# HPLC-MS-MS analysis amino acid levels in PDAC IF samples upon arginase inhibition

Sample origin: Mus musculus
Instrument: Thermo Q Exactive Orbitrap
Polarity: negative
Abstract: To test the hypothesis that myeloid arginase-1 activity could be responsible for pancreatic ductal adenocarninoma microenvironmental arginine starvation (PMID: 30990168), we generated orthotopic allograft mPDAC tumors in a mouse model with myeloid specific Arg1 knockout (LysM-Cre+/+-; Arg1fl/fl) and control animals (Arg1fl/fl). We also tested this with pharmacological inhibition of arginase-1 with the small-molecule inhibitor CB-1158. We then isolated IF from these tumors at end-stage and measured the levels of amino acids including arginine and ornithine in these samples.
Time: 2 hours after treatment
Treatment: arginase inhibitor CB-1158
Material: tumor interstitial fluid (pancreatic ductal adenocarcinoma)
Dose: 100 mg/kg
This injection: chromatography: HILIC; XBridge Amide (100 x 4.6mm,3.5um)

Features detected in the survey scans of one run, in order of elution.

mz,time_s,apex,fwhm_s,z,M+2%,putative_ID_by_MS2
101.0243,501,8.9e6,14,1,1,
115.0037,501,2.6e6,9,1,-,
225.0616,501,1.5e6,13,1,-,
367.1056,501,1.5e6,12,1,-,
188.0565,501,1.1e6,9,1,-,
295.0672,501,1.0e6,7,-,-,
71.0139,504,4.1e6,7,1,-,
60.0171,504,2.6e6,6,-,-,
195.0510,505,3.3e7,17,1,1,
99.0086,505,1.7e6,9,-,-,
155.0018,505,1.6e6,66,1,-,
297.0828,505,9.0e5,12,1,-,
117.0193,507,1.1e8,14,1,1,
88.0407,507,4.4e6,6,-,-,
103.0036,507,1.1e6,19,1,-,
61.0179,508,1.7e6,6,-,-,
73.0296,510,7.6e6,9,-,-,
137.1046,511,2.7e6,6,-,-,
108.0125,511,1.8e6,11,-,-,
88.0407,513,4.0e7,7,1,-,
147.0300,513,1.5e7,10,1,1,
174.0409,513,8.4e6,9,1,1,
92.0476,513,6.3e6,6,-,-,
130.0511,513,4.2e6,11,1,-,C5H8NO3-
220.1190,513,1.3e6,11,1,-,
74.0249,513,8.7e5,6,-,-,
89.0247,515,1.1e8,16,-,-,
178.0722,515,9.0e5,11,1,-,
88.0407,517,5.5e7,10,1,-,
130.0623,517,1.3e7,11,1,-,
387.1654,518,1.2e6,9,1,-,
60.0171,520,2.6e6,4,-,-,
137.1045,520,2.4e6,30,-,-,
133.0079,520,1.1e6,14,-,-,
118.0510,521,3.2e7,14,1,1,
173.0092,521,1.7e7,10,1,1,
123.0615,521,1.6e7,14,1,-,
129.0195,521,1.0e7,13,1,1,
85.0299,521,2.2e6,10,1,-,
111.0088,521,1.0e6,10,1,-,
316.1169,523,1.6e7,11,1,2,
242.0798,523,3.1e6,11,1,-,
77.0287,523,1.5e6,7,-,-,
292.0722,523,8.6e5,11,1,34,
302.1011,523,8.3e5,11,1,-,
133.0143,524,2.1e8,22,1,1,
115.0037,524,1.1e7,20,1,1,
403.1491,524,3.8e6,9,1,3,
114.0560,524,3.1e6,30,-,-,C5H8NO2-
283.2642,524,1.3e6,150,1,-,
146.0459,525,1.3e8,10,1,1,C5H9NO4 [M-H]-
128.0354,525,2.2e7,11,1,-,
74.0248,525,1.6e7,6,1,-,
152.0597,525,1.2e7,10,-,-,
119.0351,525,2.9e6,11,-,-,
102.0559,525,2.1e6,11,-,-,
60.0170,528,2.9e6,9,-,-,
89.0247,530,9.1e7,20,1,-,
74.0249,530,2.6e7,11,1,-,
77.0287,530,3.1e6,9,-,-,
71.0139,530,1.3e6,14,-,-,
160.0615,531,2.9e6,10,1,-,
175.0360,531,8.2e5,10,1,-,
132.0303,533,6.0e7,10,1,1,C4H6NO4-
145.0619,533,4.6e7,11,1,1,
137.0406,533,1.2e7,10,-,-,
127.0514,533,6.0e6,11,1,-,
60.0172,533,2.5e6,7,1,-,
112.0516,533,1.6e6,37,1,-,
255.2329,533,1.0e6,138,-,-,
214.0486,534,1.4e7,11,1,1,
346.0561,534,3.0e6,13,1,-,
65.0145,535,1.1e6,66,-,-,
104.0353,538,1.0e7,6,-,-,
88.0407,538,6.4e6,6,-,-,
175.0249,538,1.2e6,7,1,-,
171.0065,540,8.6e6,11,1,2,
168.9908,540,2.6e6,9,1,-,
96.9695,540,1.8e6,9,-,-,
178.1019,540,1.2e6,11,-,-,
179.1052,541,3.6e7,11,1,1,
136.0994,541,1.7e7,11,-,-,
154.0622,541,1.6e7,7,1,-,histidine; C6H9N3O2 [M-H]-
131.0463,541,9.9e6,11,1,-,
174.0885,541,4.3e6,11,1,-,
131.0826,541,2.1e6,11,1,-,
229.0118,541,1.2e6,12,1,-,
359.2179,541,1.1e6,7,-,-,
108.0424,543,9.7e6,10,-,-,
88.0406,543,5.3e6,10,-,-,
323.0287,543,1.1e6,10,1,-,
377.0858,543,8.8e5,7,1,31,
163.0735,544,2.0e7,9,-,-,
341.1092,545,2.8e6,10,1,3,
401.1304,545,2.6e6,10,1,3,
277.0821,545,1.4e6,10,-,-,
161.0455,547,2.0e6,12,1,-,
179.0382,547,1.4e6,10,1,3,
119.0170,547,1.3e6,9,-,-,
202.0123,547,7.9e5,10,1,7,
96.9599,548,1.0e6,6,-,-,
60.0171,550,2.9e6,20,-,-,
61.0180,550,1.8e6,29,-,-,
89.0247,551,7.4e7,17,1,-,
88.0406,551,3.9e6,9,1,-,
187.0015,553,2.9e6,14,1,7,
132.9465,553,1.6e6,14,-,-,
156.9856,553,1.0e6,11,-,-,
352.9452,554,1.0e7,12,1,18,
142.9752,554,7.2e6,13,1,7,
450.9221,554,3.8e6,9,1,27,
60.0171,554,3.2e6,19,-,-,
142.0202,554,1.8e6,4,-,-,
156.9908,556,1.8e8,16,1,7,
254.9678,556,8.8e6,12,1,13,
434.9483,557,5.2e6,7,1,20,
336.9711,558,1.3e7,10,1,14,
140.9713,558,7.8e5,6,-,-,
238.9939,560,1.4e7,13,1,7,
418.9743,561,9.6e6,11,1,12,
320.9972,563,2.9e7,20,1,6,
239.0772,563,5.2e6,14,1,2,
179.0562,563,4.1e6,14,1,-,
141.0107,563,3.1e6,7,-,-,
116.9725,563,2.7e6,9,-,-,
61.0181,563,1.6e6,8,-,-,
306.9814,563,1.2e6,17,1,8,
141.0092,563,1.2e6,11,-,-,
403.0004,567,2.0e7,23,1,6,
485.0031,567,9.9e6,24,1,6,
141.0242,567,2.6e6,51,-,-,
141.0255,567,1.4e6,11,-,-,
388.9847,567,1.0e6,16,1,7,
253.0305,567,7.8e5,46,-,-,
89.0247,568,3.2e7,10,-,-,
171.0276,568,5.6e6,54,-,-,
116.9725,568,3.1e6,48,-,-,
60.0172,568,3.0e6,6,-,-,
141.0169,571,5.4e8,16,-,-,
143.0210,571,3.8e6,57,-,-,
127.0013,573,1.7e7,54,-,-,
209.0043,573,2.2e6,46,1,-,
141.0111,574,4.1e6,25,1,-,
141.0619,574,1.6e6,37,-,-,
387.0264,575,5.3e7,41,-,-,
306.0265,575,7.5e6,41,-,-,
141.0226,575,3.5e6,58,-,-,
291.0074,575,3.0e6,45,-,-,
373.0108,575,2.1e6,41,1,-,
140.9976,575,8.3e5,11,-,-,
118.9696,577,1.0e6,59,-,-,
141.1926,578,1.1e6,37,-,-,
140.8404,578,1.0e6,6,-,-,
307.0275,580,1.3e6,44,1,-,
141.0169,581,5.5e8,17,1,-,
305.0231,581,8.5e7,42,-,-,
223.0200,581,8.4e7,48,1,1,
469.0294,581,2.2e7,38,1,-,
388.0298,581,5.8e6,41,1,-,
455.0138,581,1.1e6,41,-,-,
141.0117,584,3.9e6,39,-,-,
140.9720,584,1.5e6,7,-,-,
60.0170,585,3.5e6,21,-,-,
60.0172,589,3.3e6,10,-,-,
140.9987,589,8.3e5,13,-,-,
141.8000,591,9.9e5,6,-,-,
140.2404,591,9.8e5,9,-,-,
141.0169,594,4.9e8,24,-,-,
60.0170,595,3.4e6,13,-,-,
61.0181,595,1.7e6,14,-,-,
263.0123,601,8.8e5,38,-,-,
89.0246,602,2.5e7,6,-,-,
88.0406,602,1.7e6,10,-,-,
345.0159,602,9.7e5,35,1,-,
141.0115,604,3.3e6,18,-,-,
60.0171,605,2.8e6,9,-,-,
60.0170,609,3.3e6,9,-,-,
89.0246,614,3.1e7,14,-,-,
60.0171,614,3.1e6,12,-,-,
141.0117,614,1.8e6,14,-,-,
61.0179,615,2.0e6,18,-,-,
119.0170,616,3.5e6,9,1,4,
179.0382,616,3.1e6,10,1,3,
221.0306,616,8.6e5,6,-,-,
88.0407,619,1.9e6,25,-,-,
60.0171,621,3.4e6,33,-,-,
140.0120,621,2.1e6,47,-,-,
96.9694,621,1.3e6,6,-,-,
90.0278,621,1.1e6,18,-,-,
61.9882,622,1.7e6,16,-,-,
89.0246,627,3.1e7,13,-,-,
96.9695,628,2.1e6,22,-,-,
242.0799,628,1.5e6,62,1,-,
65.0145,630,1.2e6,42,1,-,
61.9883,635,1.4e6,7,-,-,
89.0247,637,2.9e7,14,-,-,
88.0407,640,1.9e6,9,1,-,
61.0180,640,1.7e6,19,-,-,
61.9883,640,1.6e6,9,-,-,
130.0874,642,3.1e6,60,-,-,
